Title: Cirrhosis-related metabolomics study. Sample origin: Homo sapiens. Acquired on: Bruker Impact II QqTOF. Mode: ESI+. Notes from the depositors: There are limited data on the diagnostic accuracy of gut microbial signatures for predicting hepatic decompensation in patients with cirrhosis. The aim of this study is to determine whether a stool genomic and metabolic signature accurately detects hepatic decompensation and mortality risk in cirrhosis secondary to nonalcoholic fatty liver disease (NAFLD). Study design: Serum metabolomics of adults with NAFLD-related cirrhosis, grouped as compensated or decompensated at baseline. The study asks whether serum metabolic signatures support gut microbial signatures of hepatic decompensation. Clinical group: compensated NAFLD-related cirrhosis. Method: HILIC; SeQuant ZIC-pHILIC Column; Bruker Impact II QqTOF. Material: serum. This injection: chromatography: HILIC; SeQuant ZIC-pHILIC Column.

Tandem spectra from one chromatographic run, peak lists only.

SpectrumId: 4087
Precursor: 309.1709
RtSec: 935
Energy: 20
mz: [84.0809,273.1484,309.1666]
intensity: [97,60,100]

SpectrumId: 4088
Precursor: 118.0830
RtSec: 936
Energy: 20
mz: [118.0859]
intensity: [100]

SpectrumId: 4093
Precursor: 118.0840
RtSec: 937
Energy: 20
mz: [118.0854]
intensity: [100]

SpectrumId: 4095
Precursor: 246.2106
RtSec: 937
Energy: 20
mz: [70.0651,88.0757]
intensity: [85,100]

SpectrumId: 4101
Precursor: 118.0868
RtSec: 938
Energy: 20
mz: [118.0853]
intensity: [100]

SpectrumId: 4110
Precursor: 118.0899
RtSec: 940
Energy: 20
mz: [118.0853]
intensity: [100]

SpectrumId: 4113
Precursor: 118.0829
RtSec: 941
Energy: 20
mz: [118.0860]
intensity: [100]

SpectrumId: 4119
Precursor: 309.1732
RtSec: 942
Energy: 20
mz: [84.0809,128.0689,130.0841,225.1234,273.1457,291.1539]
intensity: [100,38,24,44,49,45]

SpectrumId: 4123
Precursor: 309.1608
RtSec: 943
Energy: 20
mz: [84.0807,128.0698,130.0847,225.1215,273.1438,291.1555]
intensity: [100,50,39,53,55,41]

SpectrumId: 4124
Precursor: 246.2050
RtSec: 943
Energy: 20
mz: [88.0760,246.2054]
intensity: [25,100]

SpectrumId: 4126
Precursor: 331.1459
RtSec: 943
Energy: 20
mz: [331.1481]
intensity: [100]

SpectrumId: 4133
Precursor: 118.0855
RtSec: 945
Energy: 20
mz: [118.0856]
intensity: [100]

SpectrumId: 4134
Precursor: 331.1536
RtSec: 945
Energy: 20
mz: [331.1505]
intensity: [100]

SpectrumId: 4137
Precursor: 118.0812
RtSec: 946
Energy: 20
mz: [118.0854]
intensity: [100]

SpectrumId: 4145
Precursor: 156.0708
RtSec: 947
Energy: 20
mz: [83.0603,98.9756,110.0711]
intensity: [26,20,100]

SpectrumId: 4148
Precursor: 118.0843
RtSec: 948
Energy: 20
mz: [118.0853]
intensity: [100]

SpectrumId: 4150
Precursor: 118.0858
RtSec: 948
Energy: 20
mz: [118.0857]
intensity: [100]

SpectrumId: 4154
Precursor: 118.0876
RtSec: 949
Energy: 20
mz: [118.0850]
intensity: [100]

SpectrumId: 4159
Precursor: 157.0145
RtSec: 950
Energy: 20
mz: [83.0595,98.9754,110.0710]
intensity: [24,36,100]

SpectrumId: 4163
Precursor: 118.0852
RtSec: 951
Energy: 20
mz: [118.0858]
intensity: [100]

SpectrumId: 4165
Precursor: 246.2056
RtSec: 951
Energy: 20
mz: [246.2051]
intensity: [100]

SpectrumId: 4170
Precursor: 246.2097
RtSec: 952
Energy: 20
mz: [246.2054]
intensity: [100]

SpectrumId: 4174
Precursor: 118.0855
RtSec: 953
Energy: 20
mz: [118.0850]
intensity: [100]

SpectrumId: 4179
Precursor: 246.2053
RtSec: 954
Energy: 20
mz: [246.2061]
intensity: [100]

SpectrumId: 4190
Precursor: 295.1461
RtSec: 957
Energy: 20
mz: [70.0652,116.0696,295.1497]
intensity: [100,97,80]

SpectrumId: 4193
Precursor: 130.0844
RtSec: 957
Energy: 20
mz: [84.0808]
intensity: [100]

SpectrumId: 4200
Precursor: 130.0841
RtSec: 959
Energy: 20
mz: [84.0811,130.0838]
intensity: [100,28]

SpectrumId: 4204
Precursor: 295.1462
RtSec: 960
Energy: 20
mz: [70.0652,116.0706,130.0845,147.1106,259.1276,277.1394,295.1498]
intensity: [87,73,83,100,36,37,92]

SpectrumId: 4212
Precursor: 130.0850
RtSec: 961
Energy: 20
mz: [84.0809,130.0850]
intensity: [100,14]

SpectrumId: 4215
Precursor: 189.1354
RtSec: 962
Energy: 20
mz: [70.0647]
intensity: [100]

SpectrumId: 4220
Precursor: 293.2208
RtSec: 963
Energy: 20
mz: [70.0651,84.0808,116.0698,130.0847,131.0876,147.1106,148.1134]
intensity: [3,23,5,38,3,100,7]

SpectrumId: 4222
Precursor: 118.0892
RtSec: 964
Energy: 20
mz: [118.0855]
intensity: [100]

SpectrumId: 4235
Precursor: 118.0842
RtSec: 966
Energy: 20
mz: [118.0857]
intensity: [100]

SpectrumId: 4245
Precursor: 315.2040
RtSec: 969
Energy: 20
mz: [169.0930,170.0965]
intensity: [100,12]

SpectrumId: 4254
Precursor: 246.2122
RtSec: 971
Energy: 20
mz: [88.0761]
intensity: [100]

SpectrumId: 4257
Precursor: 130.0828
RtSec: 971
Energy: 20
mz: [70.0646,84.0807,85.0837,130.0848]
intensity: [3,100,5,14]

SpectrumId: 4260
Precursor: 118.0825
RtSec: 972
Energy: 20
mz: [118.0853]
intensity: [100]

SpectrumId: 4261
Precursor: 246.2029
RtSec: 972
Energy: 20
mz: [88.0761,246.2058]
intensity: [30,100]

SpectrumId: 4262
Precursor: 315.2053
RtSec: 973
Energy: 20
mz: [169.0917]
intensity: [100]

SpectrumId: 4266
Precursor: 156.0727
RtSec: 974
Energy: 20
mz: [83.0596,98.9753,110.0703]
intensity: [31,36,100]

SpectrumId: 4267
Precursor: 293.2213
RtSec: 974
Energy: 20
mz: [84.0807,130.0850,147.1108,148.1143]
intensity: [24,39,100,6]

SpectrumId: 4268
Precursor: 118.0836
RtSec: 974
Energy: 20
mz: [118.0861]
intensity: [100]

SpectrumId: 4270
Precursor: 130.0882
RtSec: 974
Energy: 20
mz: [70.0650,84.0807,85.0841,130.0852]
intensity: [3,100,5,17]

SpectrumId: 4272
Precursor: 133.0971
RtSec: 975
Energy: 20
mz: [70.0651]
intensity: [100]

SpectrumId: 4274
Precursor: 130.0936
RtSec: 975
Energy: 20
mz: [70.0649,84.0810,85.0840]
intensity: [5,100,6]

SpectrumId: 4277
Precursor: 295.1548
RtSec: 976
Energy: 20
mz: [84.0808,130.0846,131.0876,147.1109,148.1147]
intensity: [26,44,5,100,10]

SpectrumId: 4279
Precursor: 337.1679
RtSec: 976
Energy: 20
mz: [191.0755]
intensity: [100]

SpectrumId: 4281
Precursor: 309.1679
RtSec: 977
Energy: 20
mz: [84.0805]
intensity: [100]

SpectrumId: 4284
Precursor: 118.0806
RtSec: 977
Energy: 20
mz: [118.0857]
intensity: [100]

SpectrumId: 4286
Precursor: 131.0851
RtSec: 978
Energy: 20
mz: [70.0652,84.0808,85.0837]
intensity: [11,100,5]

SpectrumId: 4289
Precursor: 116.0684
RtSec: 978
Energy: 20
mz: [70.0640]
intensity: [100]

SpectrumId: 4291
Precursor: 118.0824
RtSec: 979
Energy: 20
mz: [70.0652,118.0855]
intensity: [25,100]

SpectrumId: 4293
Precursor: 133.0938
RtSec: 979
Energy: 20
mz: [70.0650]
intensity: [100]

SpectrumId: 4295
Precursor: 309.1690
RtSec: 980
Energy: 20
mz: [128.0691,309.1657]
intensity: [86,100]

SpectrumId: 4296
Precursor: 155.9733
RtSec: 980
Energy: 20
mz: [83.0601,98.9758,110.0712]
intensity: [41,42,100]

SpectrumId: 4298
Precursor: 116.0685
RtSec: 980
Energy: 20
mz: [70.0656]
intensity: [100]

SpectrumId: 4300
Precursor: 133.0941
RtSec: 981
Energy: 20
mz: [70.0651,116.0704]
intensity: [100,23]

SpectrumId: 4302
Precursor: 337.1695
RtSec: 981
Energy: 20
mz: [337.1720]
intensity: [100]

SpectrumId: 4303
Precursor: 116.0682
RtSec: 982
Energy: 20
mz: [70.0651]
intensity: [100]

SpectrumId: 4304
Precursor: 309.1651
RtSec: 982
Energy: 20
mz: [309.1693]
intensity: [100]

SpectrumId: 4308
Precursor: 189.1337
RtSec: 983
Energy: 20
mz: [84.0807]
intensity: [100]

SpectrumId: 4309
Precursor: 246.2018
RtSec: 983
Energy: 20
mz: [246.2044]
intensity: [100]

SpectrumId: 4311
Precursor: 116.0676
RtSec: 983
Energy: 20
mz: [70.0650]
intensity: [100]

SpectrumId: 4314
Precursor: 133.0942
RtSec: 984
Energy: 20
mz: [70.0650,116.0694]
intensity: [100,22]

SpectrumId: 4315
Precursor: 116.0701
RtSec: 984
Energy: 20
mz: [70.0653]
intensity: [100]

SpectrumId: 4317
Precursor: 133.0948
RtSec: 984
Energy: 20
mz: [70.0651,71.0692,116.0703]
intensity: [100,4,20]

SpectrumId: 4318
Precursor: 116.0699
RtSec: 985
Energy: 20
mz: [70.0650]
intensity: [100]

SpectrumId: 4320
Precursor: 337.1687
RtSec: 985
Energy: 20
mz: [70.0657]
intensity: [100]

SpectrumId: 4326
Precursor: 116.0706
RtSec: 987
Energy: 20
mz: [70.0653]
intensity: [100]

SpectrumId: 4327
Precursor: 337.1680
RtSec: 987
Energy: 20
mz: [337.1717]
intensity: [100]

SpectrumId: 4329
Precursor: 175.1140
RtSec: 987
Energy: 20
mz: [70.0650]
intensity: [100]

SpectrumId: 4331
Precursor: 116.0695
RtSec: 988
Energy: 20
mz: [70.0649]
intensity: [100]

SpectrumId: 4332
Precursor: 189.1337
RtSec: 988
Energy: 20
mz: [84.0807,130.0853,144.1107,189.1327]
intensity: [100,30,71,44]

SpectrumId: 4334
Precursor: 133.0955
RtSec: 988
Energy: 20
mz: [70.0652,71.0689,116.0701]
intensity: [100,6,16]

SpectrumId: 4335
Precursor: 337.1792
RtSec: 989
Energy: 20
mz: [337.1703]
intensity: [100]

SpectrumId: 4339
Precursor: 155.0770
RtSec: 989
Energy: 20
mz: [98.9750,110.0703]
intensity: [41,100]

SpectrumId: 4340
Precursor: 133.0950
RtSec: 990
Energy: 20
mz: [70.0650,71.0687,116.0702]
intensity: [100,4,15]

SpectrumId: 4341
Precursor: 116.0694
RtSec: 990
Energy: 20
mz: [70.0651,116.0695]
intensity: [100,9]

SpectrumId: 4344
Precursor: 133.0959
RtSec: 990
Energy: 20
mz: [70.0650,71.0687,116.0699]
intensity: [100,5,19]

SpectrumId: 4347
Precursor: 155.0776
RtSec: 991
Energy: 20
mz: [110.0705]
intensity: [100]

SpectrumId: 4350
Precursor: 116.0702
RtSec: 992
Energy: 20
mz: [70.0651,116.0702]
intensity: [100,11]

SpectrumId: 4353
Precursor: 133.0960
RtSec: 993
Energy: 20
mz: [70.0652,71.0684,116.0699]
intensity: [100,4,16]

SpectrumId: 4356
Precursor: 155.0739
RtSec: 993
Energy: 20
mz: [98.9750,110.0709]
intensity: [49,100]

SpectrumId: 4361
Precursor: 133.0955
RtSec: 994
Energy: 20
mz: [70.0651,71.0686,116.0699]
intensity: [100,4,20]

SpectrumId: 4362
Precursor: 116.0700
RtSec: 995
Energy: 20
mz: [70.0652,116.0691]
intensity: [100,7]

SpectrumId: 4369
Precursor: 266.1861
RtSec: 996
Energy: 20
mz: [70.0648,115.0857,116.0699,117.0725,133.0956,134.0990]
intensity: [18,13,51,3,100,7]

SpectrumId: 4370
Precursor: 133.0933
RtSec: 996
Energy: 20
mz: [70.0649,71.0687,116.0699]
intensity: [100,5,18]

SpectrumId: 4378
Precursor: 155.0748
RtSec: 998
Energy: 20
mz: [110.0714]
intensity: [100]

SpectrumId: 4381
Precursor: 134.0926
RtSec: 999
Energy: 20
mz: [70.0650,71.0684,116.0700]
intensity: [100,5,18]

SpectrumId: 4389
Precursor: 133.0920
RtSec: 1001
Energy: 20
mz: [70.0651,71.0685,116.0702]
intensity: [100,4,18]

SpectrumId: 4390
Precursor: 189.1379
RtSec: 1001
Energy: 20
mz: [84.0808,130.0856,144.1110]
intensity: [100,25,71]

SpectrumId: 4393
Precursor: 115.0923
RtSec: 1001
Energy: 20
mz: [70.0652]
intensity: [100]

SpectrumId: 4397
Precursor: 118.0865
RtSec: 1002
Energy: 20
mz: [70.0649,118.0852]
intensity: [100,56]

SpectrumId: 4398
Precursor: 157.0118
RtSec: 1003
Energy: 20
mz: [98.9756,110.0713]
intensity: [57,100]

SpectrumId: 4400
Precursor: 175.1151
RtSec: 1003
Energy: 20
mz: [70.0652]
intensity: [100]

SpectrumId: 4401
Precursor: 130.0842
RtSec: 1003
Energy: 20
mz: [70.0650,84.0809,116.0705]
intensity: [100,3,18]

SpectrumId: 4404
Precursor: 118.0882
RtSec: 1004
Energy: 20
mz: [70.0652,118.0854]
intensity: [100,76]

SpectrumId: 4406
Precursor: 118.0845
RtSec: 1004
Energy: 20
mz: [70.0647,71.0683,118.0855]
intensity: [100,26,86]

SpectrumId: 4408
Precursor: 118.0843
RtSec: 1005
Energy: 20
mz: [70.0650,71.0688,118.0859]
intensity: [100,25,93]

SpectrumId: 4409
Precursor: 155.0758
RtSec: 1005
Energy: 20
mz: [110.0713]
intensity: [100]
